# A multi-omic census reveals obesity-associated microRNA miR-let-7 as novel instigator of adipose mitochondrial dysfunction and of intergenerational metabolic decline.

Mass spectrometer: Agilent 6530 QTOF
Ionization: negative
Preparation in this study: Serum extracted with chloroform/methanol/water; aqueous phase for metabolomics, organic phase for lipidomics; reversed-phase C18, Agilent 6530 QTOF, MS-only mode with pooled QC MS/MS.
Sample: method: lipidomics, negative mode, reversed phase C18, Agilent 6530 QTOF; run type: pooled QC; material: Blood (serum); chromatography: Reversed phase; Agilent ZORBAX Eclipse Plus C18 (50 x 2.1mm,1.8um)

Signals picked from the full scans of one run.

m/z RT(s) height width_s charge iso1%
353.202 464 1.7e3 15 - -
423.139 464 1.3e3 7 - -
171.097 464 1.1e3 19 - -
449.002 465 1.7e3 14 - -
409.310 465 1.3e3 60 - -
195.083 465 1.2e3 3 - -
280.979 466 1.6e3 54 - -
744.628 466 1.7e3 9 - -
221.000 466 1.7e3 31 - -
796.629 466 1.5e3 9 - -
366.996 466 1.1e3 8 - -
668.605 467 2.4e3 11 - -
277.183 467 2.2e3 17 - -
822.644 467 1.5e3 7 1 64
746.618 467 1.4e3 7 - -
297.080 467 1.3e3 10 - -
253.034 467 1.2e3 5 - -
768.650 467 1.2e3 3 - -
311.169 467 1.5e3 34 - -
613.002 467 1.4e3 55 - -
181.071 467 1.3e3 18 - -
718.613 468 1.6e3 10 1 48
219.005 468 1.6e3 43 - -
227.200 468 1.6e3 23 - -
134.046 468 1.4e3 32 - -
225.014 468 1.3e3 7 - -
745.629 468 1.4e3 8 - -
772.659 468 1.2e3 8 1 58
98.940 468 1.2e3 6 - -
269.239 468 1.1e3 5 - -
715.622 469 2.8e3 8 1 71
285.183 469 2.1e3 4 - -
1011.762 469 1.7e3 7 - -
423.143 469 1.3e3 13 - -
832.624 469 1.2e3 8 1 64
768.642 469 1.2e3 11 - -
742.647 469 2.0e3 11 1 50
282.251 469 1.9e3 124 - -
474.402 470 1.1e3 58 - -
1010.757 470 2.3e3 7 - -
447.025 470 1.2e3 3 - -
654.621 471 1.5e3 7 - -
986.759 471 2.9e3 9 1 74
389.287 472 1.7e3 8 - -
337.229 472 1.7e3 44 - -
288.020 472 1.4e3 4 - -
738.657 473 2.8e3 10 1 57
309.174 473 2.4e3 27 - -
365.030 473 1.2e3 14 - -
202.030 474 1.4e3 11 - -
269.243 474 1.3e3 16 - -
169.060 475 1.1e3 11 - -
223.139 475 2.1e3 4 - -
241.217 475 1.2e3 23 - -
693.621 476 3.2e3 6 - -
234.976 477 1.2e3 25 - -
311.167 477 1.2e3 15 - -
225.022 479 1.4e3 8 - -
690.992 479 1.2e3 26 - -
684.976 479 1.2e3 29 - -
353.206 480 1.6e3 13 - -
155.028 480 1.4e3 7 - -
365.028 480 1.4e3 14 - -
195.082 480 1.2e3 7 - -
217.121 481 2.5e3 19 - -
415.305 481 1.4e3 138 - -
765.625 481 1.3e3 6 - -
421.154 482 1.7e3 11 - -
447.024 482 1.2e3 3 - -
403.117 482 1.1e3 10 - -
283.032 483 2.3e3 50 - -
159.076 483 1.8e3 17 - -
482.149 483 1.5e3 16 - -
179.057 483 1.5e3 37 - -
722.665 483 3.4e3 7 1 47
389.288 484 1.7e3 12 - -
622.614 484 1.3e3 7 - -
685.606 485 3.3e3 7 - -
736.623 485 2.5e3 6 1 47
225.015 485 1.5e3 10 - -
440.999 485 1.4e3 27 - -
485.008 485 1.4e3 54 - -
202.038 485 1.2e3 4 - -
101.004 486 2.0e3 3 - -
664.624 486 2.2e3 9 - -
732.631 486 1.3e3 9 - -
375.178 486 1.1e3 8 - -
668.639 487 1.7e3 7 1 34
321.005 487 1.4e3 5 - -
353.203 487 1.6e3 3 - -
253.031 487 1.5e3 43 - -
757.669 487 1.2e3 9 - -
826.624 488 2.0e3 7 - -
686.604 488 1.5e3 12 - -
665.628 488 1.1e3 11 - -
710.641 488 2.0e3 8 - -
233.030 488 1.6e3 47 - -
725.638 488 1.5e3 5 - -
782.651 488 1.5e3 9 - -
792.859 488 1.1e3 14 - -
